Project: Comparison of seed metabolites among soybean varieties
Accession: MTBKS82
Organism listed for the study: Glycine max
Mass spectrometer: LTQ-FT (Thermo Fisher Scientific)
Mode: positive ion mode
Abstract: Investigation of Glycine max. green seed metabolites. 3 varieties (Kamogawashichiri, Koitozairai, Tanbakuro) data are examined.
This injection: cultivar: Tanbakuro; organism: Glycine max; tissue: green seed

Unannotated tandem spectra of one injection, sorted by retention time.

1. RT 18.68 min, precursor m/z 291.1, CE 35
273.0:16 169.1:2 166.1:3 165.1:42 151.1:24 147.1:7 140.0:6 139.0:100 124.1:6 123.1:94

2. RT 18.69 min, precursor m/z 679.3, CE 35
660.5:2 527.1:3 498.9:47 481.2:15 347.2:100 291.2:52 287.2:2 271.1:3 209.2:73 207.1:2

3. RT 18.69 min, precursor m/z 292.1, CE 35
274.2:3 273.1:18 166.1:3 165.1:44 152.2:2 151.1:26 147.1:6 140.1:8 139.1:98 124.1:6 123.1:100

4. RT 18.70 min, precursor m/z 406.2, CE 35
209.2:100 191.2:3 131.2:5

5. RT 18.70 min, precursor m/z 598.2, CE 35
581.1:4 580.4:11 467.9:2 467.3:4 291.3:100 273.2:3

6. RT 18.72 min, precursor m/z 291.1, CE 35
274.2:3 273.1:14 166.2:4 165.2:47 151.1:24 147.2:9 140.1:6 139.1:96 124.2:6 123.1:100

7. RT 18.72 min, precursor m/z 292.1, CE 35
274.2:4 273.1:18 169.2:3 166.1:6 165.0:45 152.2:4 151.2:26 147.1:8 140.1:9 139.1:100 124.1:7 123.0:96

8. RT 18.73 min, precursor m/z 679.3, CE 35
666.0:5 660.2:3 657.9:5 647.1:2 575.3:3 526.6:7 509.3:7 498.9:34 481.2:17 388.6:2 356.4:3 347.2:100 341.2:4 302.4:3 291.2:47 271.1:8 229.3:3 209.3:62

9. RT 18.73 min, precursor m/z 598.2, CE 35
580.3:6 579.7:9 291.1:100

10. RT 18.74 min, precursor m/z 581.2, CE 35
563.1:3 562.1:15 561.2:6 547.3:4 545.3:5 544.3:7 543.1:8 441.1:9 429.1:17 428.3:10 427.0:20 411.1:9 410.2:8 409.1:13 394.3:3 367.2:10 291.2:100 273.2:3

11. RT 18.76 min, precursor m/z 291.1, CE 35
274.2:3 273.1:16 166.2:4 165.1:48 152.0:2 151.0:27 147.2:8 140.2:6 139.1:100 124.1:6 123.1:92

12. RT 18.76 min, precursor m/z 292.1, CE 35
273.9:3 273.0:16 169.1:2 166.2:5 165.2:45 151.0:27 147.1:6 140.2:8 139.1:94 124.1:7 123.1:100

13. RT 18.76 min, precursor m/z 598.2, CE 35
581.1:2 580.4:15 291.1:100

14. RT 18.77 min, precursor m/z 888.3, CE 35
869.4:18 845.6:29 831.0:100 829.6:18 803.9:24 741.9:74 722.5:38 598.1:46 579.8:17

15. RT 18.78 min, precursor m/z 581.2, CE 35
563.3:5 562.2:16 560.9:10 544.1:10 543.0:7 453.3:3 441.1:6 429.2:6 428.2:10 427.3:11 411.3:5 410.6:5 409.2:13 367.4:6 303.2:4 291.2:100 273.1:4 271.2:3

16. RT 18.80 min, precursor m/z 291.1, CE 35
274.2:3 273.1:18 169.1:3 166.2:4 165.1:47 151.1:25 147.1:8 140.1:7 139.1:98 124.1:7 123.0:100

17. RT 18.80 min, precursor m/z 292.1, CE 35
274.1:3 273.1:18 169.0:2 166.2:4 165.1:42 151.1:26 147.1:9 140.1:7 139.0:100 124.1:8 123.1:94

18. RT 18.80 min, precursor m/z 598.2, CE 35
581.3:2 580.7:18 579.9:4 579.0:4 467.5:5 445.3:2 435.2:3 417.3:3 291.2:100 273.3:5

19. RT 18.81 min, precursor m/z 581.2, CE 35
563.2:14 562.3:15 561.2:9 544.0:12 543.1:5 442.1:6 441.2:8 429.1:10 428.3:6 427.0:11 420.8:5 411.1:7 410.2:12 409.1:8 368.3:7 367.4:17 291.1:100 271.2:6

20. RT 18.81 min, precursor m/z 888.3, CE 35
871.5:23 829.5:100 823.0:43 802.5:6 756.2:20 734.8:21 726.3:32 718.6:13 609.2:53 608.6:10 597.6:31 536.3:8 399.2:20 355.0:15 290.8:6 283.3:7

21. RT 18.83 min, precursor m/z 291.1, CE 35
274.1:2 273.1:17 169.2:3 166.2:3 165.1:44 151.0:27 147.1:9 140.1:6 139.1:98 124.1:6 123.1:100

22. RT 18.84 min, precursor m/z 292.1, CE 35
274.1:3 273.1:21 169.1:2 166.1:5 165.1:49 152.2:3 151.1:25 147.2:6 140.1:8 139.1:100 124.0:7 123.1:94

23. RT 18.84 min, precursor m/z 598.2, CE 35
580.9:4 580.2:11 579.1:2 467.5:4 436.1:2 427.3:3 422.1:3 417.2:3 395.5:3 388.3:3 307.2:5 291.1:100 207.4:2

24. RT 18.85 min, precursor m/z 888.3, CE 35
868.5:20 831.0:29 829.5:24 812.4:100 734.9:30 609.6:27 555.6:30 494.7:10 455.0:22

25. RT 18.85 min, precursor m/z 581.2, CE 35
571.3:16 563.2:14 562.2:62 550.6:16 544.3:20 512.5:9 448.3:18 430.2:15 429.2:15 427.0:18 418.3:14 409.2:10 368.5:14 367.5:65 365.0:20 335.4:40 291.3:100 289.2:11

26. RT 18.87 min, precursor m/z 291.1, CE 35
274.1:2 273.1:17 169.1:2 166.2:4 165.2:50 151.1:22 147.2:8 140.2:6 139.1:100 124.1:7 123.1:96

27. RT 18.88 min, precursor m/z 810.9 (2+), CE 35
1222.7:5 1221.7:9 1166.7:5 1165.6:13 1164.5:22 1065.5:10 994.5:5 793.7:7 788.2:16 737.6:21 736.7:100 727.7:6 723.2:9 722.3:10 680.6:37 679.8:32 666.6:9 665.9:11

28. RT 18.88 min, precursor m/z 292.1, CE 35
274.2:4 273.2:18 169.1:2 166.1:6 165.1:47 152.1:3 151.1:25 147.1:7 140.2:6 139.1:92 124.2:8 123.1:100

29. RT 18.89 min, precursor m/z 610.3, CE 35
591.3:4 578.3:7 577.3:21 450.4:4 449.3:24 448.2:95 437.3:4 436.3:12 398.3:23 397.3:100 396.6:7 395.4:4 368.3:10 366.3:6 365.3:14 236.2:7 195.2:16 174.1:4

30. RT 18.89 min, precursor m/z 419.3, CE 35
402.4:6 401.2:30 383.1:5 288.1:18 220.2:8 219.1:100 201.1:16 174.4:2 173.1:17

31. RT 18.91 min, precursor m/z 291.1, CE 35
274.1:3 273.1:17 166.1:4 165.1:49 151.1:26 147.1:7 140.2:6 139.1:100 124.1:6 123.1:99

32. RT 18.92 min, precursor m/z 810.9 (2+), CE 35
1222.6:7 1221.8:7 1165.6:10 1164.6:20 1066.7:6 1065.6:8 793.7:10 793.1:5 789.0:5 788.1:20 737.6:17 736.6:100 723.4:5 722.6:12 681.1:12 680.1:71 666.1:18 456.3:4

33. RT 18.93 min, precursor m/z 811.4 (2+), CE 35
1222.6:8 1221.6:12 1165.6:20 1164.6:29 1066.5:8 1065.5:12 994.6:7 793.2:15 788.7:14 788.0:14 738.1:12 737.1:93 736.4:84 727.6:8 722.6:37 681.1:21 680.1:100 666.2:24

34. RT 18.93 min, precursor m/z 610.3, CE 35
592.3:3 578.4:7 577.3:24 450.3:3 449.3:25 448.3:100 437.4:3 436.3:13 399.3:3 398.3:23 397.2:100 395.3:6 368.3:13 366.2:3 365.2:16 236.3:7 195.1:18 174.2:3

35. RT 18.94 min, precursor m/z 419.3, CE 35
409.6:2 403.1:3 402.2:10 401.2:42 400.1:4 385.1:2 383.3:4 289.2:3 288.2:21 278.4:2 273.5:3 266.2:7 257.1:2 220.3:11 219.2:100 201.2:12 173.3:21

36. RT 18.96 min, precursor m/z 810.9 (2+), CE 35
1221.7:14 1165.6:21 1164.6:30 1065.6:13 994.6:9 793.2:10 788.6:15 787.9:15 738.0:12 737.1:92 736.4:100 727.9:11 723.1:20 722.4:13 681.1:23 680.1:100 666.7:13 665.9:17

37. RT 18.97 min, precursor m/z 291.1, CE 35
274.3:4 273.1:19 272.4:2 169.1:3 166.1:4 165.1:47 151.1:23 147.0:10 140.1:6 139.1:100 124.1:5 123.1:100

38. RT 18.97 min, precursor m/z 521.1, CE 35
504.0:3 503.0:12 485.2:4 467.0:10 363.2:6 321.2:7 315.2:2 297.2:10 279.0:9 274.2:9 273.1:100 255.1:13 163.1:4

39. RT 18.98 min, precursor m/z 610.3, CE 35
592.2:3 578.3:6 577.3:21 450.2:3 449.3:21 448.3:97 436.2:10 434.2:5 399.3:5 398.3:21 397.3:100 395.2:4 368.2:9 366.3:5 365.3:11 236.3:7 195.2:12 174.2:3

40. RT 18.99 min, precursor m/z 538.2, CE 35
504.1:15 503.0:100 485.1:9 468.1:2 467.1:15 363.2:3 321.3:8 297.2:9 279.2:7 255.1:4

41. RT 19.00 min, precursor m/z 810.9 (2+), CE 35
1222.6:8 1221.6:8 1165.6:10 1164.7:22 1066.5:5 1065.5:11 793.6:8 792.9:6 789.1:6 788.2:16 737.6:20 736.6:100 727.9:8 723.1:11 722.4:9 680.6:44 679.8:39 666.1:21

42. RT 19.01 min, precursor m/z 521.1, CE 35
504.1:3 503.0:15 485.1:4 467.1:6 363.1:5 321.1:6 315.2:2 297.1:11 279.2:7 274.2:13 273.1:100 255.2:10 163.2:4

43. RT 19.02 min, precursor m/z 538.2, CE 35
519.1:3 504.0:12 503.0:100 485.1:10 468.1:4 467.1:16 363.2:3 321.3:7 297.2:8 279.2:9 255.2:3

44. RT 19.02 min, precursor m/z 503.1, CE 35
487.2:8 486.1:8 485.1:50 467.1:69 448.7:6 364.3:5 363.2:54 345.1:20 341.1:11 322.2:8 321.2:73 311.1:4 298.1:6 297.1:96 280.1:6 279.2:100 255.2:40 253.2:7

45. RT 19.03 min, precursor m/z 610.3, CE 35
593.3:4 592.3:3 578.3:7 577.3:22 450.3:5 449.2:18 448.3:100 436.3:10 398.3:26 397.2:98 395.4:4 368.2:8 366.3:4 365.2:11 236.2:8 196.1:3 195.2:18 174.2:4

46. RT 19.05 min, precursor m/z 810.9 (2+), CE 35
1222.6:6 1221.6:10 1166.6:4 1165.5:12 1164.5:20 1065.5:9 994.6:5 794.0:5 793.2:10 788.2:16 737.7:18 736.6:100 728.3:5 722.7:18 681.1:11 680.2:64 667.2:5 666.2:15

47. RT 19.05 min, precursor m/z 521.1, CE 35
504.1:2 503.0:16 467.1:11 363.2:3 321.2:6 315.2:2 297.2:9 279.1:6 274.2:9 273.2:100 255.2:10 163.1:3

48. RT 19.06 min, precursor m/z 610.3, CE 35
592.3:4 578.3:9 577.2:25 450.3:4 449.3:24 448.3:94 436.3:11 434.3:4 398.3:27 397.3:100 396.5:8 395.4:4 368.2:12 366.4:5 365.2:12 348.2:4 236.2:8 195.1:17

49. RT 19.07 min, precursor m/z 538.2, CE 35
520.1:7 519.1:23 504.0:16 503.0:100 501.1:10 485.1:8 467.0:16 399.1:7 397.1:7 387.3:5 381.1:12 369.1:8 355.1:8 331.2:9 321.2:9 313.2:12 297.3:8 279.2:11

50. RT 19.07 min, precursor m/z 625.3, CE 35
608.4:29 607.3:100 594.4:2 593.3:12 450.4:4 448.4:4 414.3:10 413.2:52 412.6:4 411.3:7 396.2:4 395.2:16 381.2:9 379.7:2 363.3:5 324.4:3 322.3:3 209.2:6

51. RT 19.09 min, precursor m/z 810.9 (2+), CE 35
1221.6:11 1165.6:12 1164.6:17 1066.6:6 1065.6:8 994.5:5 793.2:7 788.8:6 788.1:13 737.5:18 736.6:100 727.6:8 723.4:5 722.6:18 681.1:13 680.1:75 666.7:11 665.9:14

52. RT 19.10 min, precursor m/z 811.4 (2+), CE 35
1222.7:4 1221.7:8 1165.7:10 1164.6:16 1065.6:9 994.7:4 793.5:9 789.1:5 788.2:19 737.6:17 736.7:100 727.8:7 723.1:7 722.4:8 680.7:37 679.8:34 667.0:5 666.1:18

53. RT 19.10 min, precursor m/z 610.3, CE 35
593.3:3 591.3:3 578.4:8 577.3:26 449.3:23 448.2:81 436.3:12 434.2:3 399.4:3 398.3:23 397.2:100 395.3:4 368.4:7 366.4:4 365.3:10 236.2:10 195.1:16 174.1:4

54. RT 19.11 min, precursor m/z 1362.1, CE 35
1352.7:19 1344.8:17 1340.2:100 1339.1:8 1338.3:37 1337.3:20 1334.2:68 1333.2:61 1330.8:19 1329.1:26 1327.9:9 1325.7:13 1323.3:83 1290.3:52 1101.6:20 910.2:23 637.3:29 468.3:11

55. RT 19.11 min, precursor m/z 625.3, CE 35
608.4:33 607.3:100 594.3:7 593.3:11 414.3:10 413.3:53 411.3:7 396.4:3 395.3:18 381.2:8 363.3:2 354.3:2 322.1:3 294.5:2 209.2:5 195.3:5

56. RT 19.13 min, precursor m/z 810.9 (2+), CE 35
1222.6:7 1221.7:10 1166.6:5 1165.6:12 1164.6:17 1065.5:9 994.6:6 794.1:5 793.3:8 788.6:11 787.9:8 737.5:15 736.6:100 728.1:6 722.6:18 681.1:12 680.1:53 666.1:19

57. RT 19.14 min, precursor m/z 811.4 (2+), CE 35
1222.8:8 1221.7:11 1165.6:20 1164.6:36 1066.5:10 1065.6:13 793.7:13 788.6:19 788.0:19 738.1:12 737.1:90 736.4:100 727.6:8 722.7:26 681.0:19 680.1:86 666.7:15 665.9:12

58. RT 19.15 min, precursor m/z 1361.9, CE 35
1345.0:30 1342.0:20 1339.7:100 1338.8:72 1329.8:36 1325.2:58 1323.5:38 1321.5:90 1196.9:9 1102.7:24 1101.8:42 624.3:3

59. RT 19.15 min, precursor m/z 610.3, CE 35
592.4:4 578.4:8 577.4:23 450.3:5 449.3:23 448.3:95 436.1:12 399.4:3 398.3:25 397.2:100 395.4:4 368.3:8 366.4:5 365.3:14 236.1:7 224.2:3 195.1:16 174.2:3

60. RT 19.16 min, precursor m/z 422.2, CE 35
404.9:63 404.3:15 403.6:6 391.0:2 388.2:3 387.0:100 386.3:11 368.6:47 367.8:5 351.2:7 289.2:2 243.1:40 242.4:5 225.1:8

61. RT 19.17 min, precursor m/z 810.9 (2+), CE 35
1222.5:6 1221.6:7 1165.7:10 1164.6:20 1066.6:4 1065.6:10 994.5:4 793.4:6 788.3:22 737.5:21 736.6:100 727.6:4 723.1:11 722.4:8 681.1:10 680.5:25 679.9:32 666.1:17

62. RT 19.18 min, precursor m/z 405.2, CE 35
388.3:7 387.4:100 386.6:61 383.2:9 359.1:14 358.1:26 352.9:5 351.1:4 315.1:5 246.0:4 243.0:8 232.7:5 227.2:6 225.1:22 219.3:5 217.3:4 209.0:8 192.1:4

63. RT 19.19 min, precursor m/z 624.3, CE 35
608.2:9 607.3:100 593.3:13 571.5:5 475.0:20 457.0:15 450.4:6 439.1:4 413.4:35 412.7:14 411.2:8 395.3:22 381.1:10 354.1:4 345.1:7 327.2:5 227.0:8 209.2:58

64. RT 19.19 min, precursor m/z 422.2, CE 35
405.6:2 404.8:73 404.0:11 402.9:3 391.1:2 388.2:3 387.1:100 386.4:33 368.8:45 367.8:15 366.4:3 351.3:7 289.2:4 243.0:46 225.1:8 207.2:3

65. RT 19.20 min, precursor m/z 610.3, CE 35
578.3:6 577.3:23 450.3:3 449.2:18 448.3:100 437.4:3 436.2:11 399.3:4 398.3:24 397.2:99 395.5:4 368.2:12 366.4:3 365.2:15 236.3:7 224.2:3 195.2:16 174.2:2

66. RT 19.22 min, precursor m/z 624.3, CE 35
608.3:10 607.3:100 593.3:15 475.0:30 457.0:26 439.2:16 421.2:7 413.3:45 411.4:8 395.3:15 381.0:16 379.6:4 345.1:9 341.3:7 227.2:20 209.2:98 195.1:6 191.1:4

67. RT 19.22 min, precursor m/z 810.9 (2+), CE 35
1222.6:6 1221.6:8 1165.5:11 1164.6:20 1065.5:6 994.4:5 793.7:10 788.7:8 788.0:10 737.6:19 736.6:100 727.6:6 723.1:11 722.4:8 680.6:35 679.8:34 666.5:8 665.9:8

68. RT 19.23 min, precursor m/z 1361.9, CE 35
1341.9:6 1340.2:21 1338.2:87 1336.4:5 1334.6:16 1328.2:31 1327.4:100 1323.4:14 1314.8:20 1310.5:31 1298.3:11 1296.2:3 1285.7:9 1102.5:6 1101.7:9 906.9:13 783.6:5 411.3:6

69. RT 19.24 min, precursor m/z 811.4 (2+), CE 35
1222.7:5 1221.7:6 1166.6:4 1165.6:9 1164.6:20 1066.6:5 1065.5:7 793.2:7 788.6:9 787.9:10 737.6:19 736.7:100 727.6:6 723.1:9 722.4:9 681.0:13 680.1:49 666.3:17

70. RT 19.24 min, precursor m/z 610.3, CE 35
592.4:3 578.4:7 577.3:22 450.3:4 449.3:23 448.3:98 436.2:16 413.3:3 399.4:4 398.3:23 397.2:100 395.4:4 368.3:13 366.4:6 365.3:11 236.2:9 195.2:16 174.2:5

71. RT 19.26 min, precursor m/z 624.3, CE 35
608.4:4 607.4:100 593.2:18 475.1:32 474.4:6 457.1:28 439.1:13 421.1:4 413.2:40 411.3:6 395.3:17 381.2:14 363.2:5 354.5:3 345.1:11 341.3:5 227.2:15 209.1:98

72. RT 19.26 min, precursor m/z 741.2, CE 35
595.0:20 449.0:14 433.1:5 287.1:100

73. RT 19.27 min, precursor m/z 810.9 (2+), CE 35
1223.7:3 1222.5:4 1221.6:8 1165.6:11 1164.6:16 1066.6:5 1065.6:7 994.5:4 794.1:3 793.3:7 789.2:6 788.2:17 737.6:18 736.6:100 722.6:16 681.1:12 680.1:52 666.1:21

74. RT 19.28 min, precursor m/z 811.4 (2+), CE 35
1222.7:6 1221.6:10 1165.6:11 1164.6:21 1066.6:6 1065.6:9 994.5:6 793.3:8 789.2:5 788.2:15 737.6:18 736.7:100 727.6:5 723.2:11 722.4:8 681.2:11 680.1:55 666.0:17
